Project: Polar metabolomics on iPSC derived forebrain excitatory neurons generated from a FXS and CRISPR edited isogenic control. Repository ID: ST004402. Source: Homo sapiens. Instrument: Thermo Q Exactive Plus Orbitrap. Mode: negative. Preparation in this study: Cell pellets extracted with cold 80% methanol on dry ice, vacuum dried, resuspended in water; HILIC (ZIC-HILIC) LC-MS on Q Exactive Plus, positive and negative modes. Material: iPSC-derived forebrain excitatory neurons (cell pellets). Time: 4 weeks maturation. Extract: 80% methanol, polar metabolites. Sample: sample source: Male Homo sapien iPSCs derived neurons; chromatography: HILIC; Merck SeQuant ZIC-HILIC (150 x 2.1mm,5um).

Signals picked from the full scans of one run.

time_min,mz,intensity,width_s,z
8.49,230.104,7.8e4,6,-
8.49,201.089,5.9e4,39,-
8.49,273.008,5.2e4,17,-
8.49,238.073,4.8e4,42,-
8.49,222.078,4.6e4,6,-
8.49,187.097,4.6e4,22,-
8.49,271.095,3.9e4,6,-
8.49,256.084,3.8e4,4,-
8.49,239.068,3.8e4,6,-
8.49,215.057,3.8e4,17,-
8.49,126.030,3.6e4,25,-
8.49,225.034,3.5e4,14,-
8.52,299.097,1.1e5,10,1
8.52,124.039,4.8e4,58,-
8.52,497.183,4.0e4,17,-
8.52,103.039,3.5e4,10,-
8.54,74.992,1.1e5,55,-
8.57,496.179,1.6e5,16,-
8.57,363.091,1.1e5,13,1
8.57,117.055,5.1e4,16,-
8.57,227.992,4.7e4,40,-
8.57,503.162,4.9e4,10,1
8.59,379.083,1.0e5,16,-
8.59,460.168,5.3e4,11,-
8.59,90.932,4.8e4,49,-
8.59,216.023,4.5e4,9,-
8.61,102.055,2.1e5,45,-
8.61,259.013,1.3e5,16,1
8.61,162.959,1.0e5,16,-
8.61,122.975,7.5e4,42,-
8.61,378.089,5.8e4,16,-
8.64,154.946,1.3e5,15,-
8.64,156.942,6.9e4,16,-
8.64,258.071,4.3e4,7,-
8.64,173.957,3.8e4,13,-
8.64,272.087,3.8e4,12,-
8.64,122.966,3.3e4,15,-
8.64,167.107,3.2e4,19,-
8.64,237.871,3.2e4,7,-
8.66,228.932,4.9e4,12,-
